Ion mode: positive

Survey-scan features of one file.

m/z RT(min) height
121.956 17.97 1.2e1
499.739 17.97 9.7e0
185.955 17.98 4.7e1
125.468 17.98 2.6e1
109.019 17.98 2.0e1
572.683 17.98 1.9e1
103.956 17.98 1.8e1
345.833 17.98 1.7e1
405.792 17.98 1.6e1
249.385 17.99 2.6e1
260.875 17.99 2.2e1
603.672 17.99 2.0e1
455.764 18.00 3.2e1
111.519 18.00 1.3e1
148.467 18.00 1.3e1
144.933 18.00 1.2e1
697.609 18.00 1.1e1
398.754 18.00 9.6e0
543.718 18.00 9.1e0
275.886 18.01 4.1e1
146.978 18.01 2.2e1
490.726 18.01 2.0e1
338.840 18.02 5.4e1
293.844 18.02 4.6e1
185.959 18.02 4.2e1
386.831 18.02 3.7e1
145.927 18.02 3.3e1
579.658 18.02 1.9e1
332.875 18.02 1.8e1
127.455 18.02 1.8e1
140.992 18.02 1.4e1
180.995 18.02 1.2e1
501.762 18.02 9.1e0
363.790 18.03 2.3e1
183.983 18.03 1.8e1
301.842 18.03 1.6e1
291.848 18.03 1.4e1
173.949 18.03 1.2e1
165.445 18.04 5.0e1
236.940 18.04 2.9e1
185.912 18.04 2.6e1
503.752 18.04 2.6e1
462.734 18.04 1.3e1
415.745 18.05 3.0e1
133.966 18.05 1.9e1
507.721 18.05 1.6e1
310.845 18.06 6.2e1
293.841 18.06 5.8e1
410.770 18.06 3.2e1
370.769 18.06 1.0e1
414.734 18.08 5.1e1
455.763 18.09 3.1e1
411.772 18.09 1.5e1
195.922 18.09 1.1e1
312.844 18.09 1.0e1
159.965 18.10 6.4e1
304.885 18.10 2.4e1
363.784 18.10 2.4e1
134.471 18.10 1.2e1
652.641 18.10 1.1e1
484.764 18.10 9.1e0
126.966 18.10 2.7e1
136.459 18.10 1.6e1
140.996 18.10 1.2e1
287.882 18.11 5.3e1
332.876 18.11 2.0e1
184.978 18.11 2.0e1
287.887 18.12 5.4e1
100.507 18.12 2.7e1
185.916 18.12 2.5e1
115.968 18.14 5.0e1
275.890 18.14 2.9e1
149.950 18.14 2.2e1
114.964 18.15 6.3e1
139.964 18.16 6.2e1
304.881 18.16 2.6e1
236.948 18.16 2.1e1
127.451 18.16 1.0e1
125.961 18.16 1.0e1
410.762 18.16 2.6e1
217.855 18.16 1.2e1
143.959 18.17 4.5e1
225.892 18.17 1.2e1
288.877 18.17 1.0e1
146.931 18.17 1.0e1
155.978 18.19 1.1e1
111.968 18.20 5.3e1
140.971 18.20 1.5e1
108.956 18.21 9.8e0
131.965 18.22 1.2e1
304.881 18.23 1.7e1
262.860 18.23 1.5e1
100.932 18.23 1.0e1
293.837 18.24 3.3e1
339.835 18.24 1.1e1
110.519 18.25 9.1e0
338.834 18.27 4.2e1
310.842 18.27 3.9e1
193.916 18.27 6.4e1
234.943 18.27 3.1e1
140.952 18.28 1.7e1
385.807 18.28 1.5e1
306.858 18.29 1.1e1
412.765 18.30 1.5e1
163.936 18.30 1.2e1
107.951 18.31 1.1e1
117.934 18.32 2.9e1
131.971 18.32 1.3e1
263.862 18.32 3.0e1
305.856 18.32 1.1e1
112.954 18.36 1.9e1
144.980 18.36 1.1e1
144.931 18.38 1.3e1
142.957 18.38 4.5e1
182.974 18.39 3.1e1
137.967 18.39 1.0e1
112.958 18.40 2.0e1
107.950 18.40 1.1e1
186.956 18.41 5.0e1
186.951 18.43 4.2e1
414.738 18.43 2.5e1
149.953 18.45 1.2e1
139.962 18.46 3.8e1
137.961 18.48 9.1e0
146.932 18.48 1.9e1
310.840 18.48 1.8e1
246.861 18.49 2.8e1
263.860 18.50 2.2e1
262.854 18.50 1.6e1
156.972 18.50 1.1e1
130.963 18.52 6.3e1
135.944 18.53 2.0e1
414.747 18.55 2.4e1
303.870 18.56 1.4e1
135.948 18.57 2.1e1
453.784 18.59 1.0e1
107.950 18.60 1.9e1
114.966 18.61 2.6e1
143.957 18.64 3.6e1
338.833 18.64 1.9e1
408.785 18.64 1.4e1
156.968 18.65 9.9e0
246.855 18.67 1.7e1
135.944 18.68 2.7e1
100.931 18.68 1.4e1
118.941 18.69 4.4e1
146.938 18.70 2.3e1
107.948 18.70 2.0e1
154.964 18.70 1.4e1
128.948 18.71 5.3e1
130.967 18.72 6.1e1
246.864 18.72 1.4e1
140.958 18.73 1.2e1
117.933 18.76 3.4e1
258.881 18.76 3.1e1
263.863 18.76 2.0e1
159.964 18.76 1.9e1
130.964 18.78 4.8e1
186.958 18.79 3.7e1
142.958 18.80 2.8e1
107.949 18.80 1.3e1
143.957 18.81 4.3e1
193.924 18.81 2.6e1
135.946 18.82 2.6e1
338.842 18.84 1.4e1
414.734 18.84 1.3e1
186.954 18.85 3.6e1
139.966 18.87 2.5e1
193.919 18.87 2.2e1
154.970 18.87 1.1e1
303.883 18.87 1.1e1
107.947 18.90 2.1e1
146.935 18.91 2.2e1
258.884 18.92 2.4e1
146.932 18.92 1.4e1
154.964 18.92 1.3e1
112.956 18.92 1.0e1
114.967 18.93 1.8e1
145.930 18.94 4.1e1
142.959 18.96 2.4e1
130.966 18.97 4.6e1
258.880 18.97 2.3e1
100.931 18.97 1.4e1
135.942 19.00 2.3e1
107.952 19.03 1.9e1
128.950 19.04 5.0e1
262.861 19.05 1.3e1
115.962 19.05 1.1e1
135.945 19.07 3.0e1
182.968 19.08 1.7e1
100.938 19.09 1.2e1
258.883 19.10 2.2e1
163.939 19.10 1.9e1
145.929 19.12 4.8e1
107.950 19.15 2.1e1
107.955 19.16 1.5e1
114.968 19.17 1.1e1
408.780 19.19 1.1e1
118.939 19.20 4.2e1
149.951 19.20 1.0e1
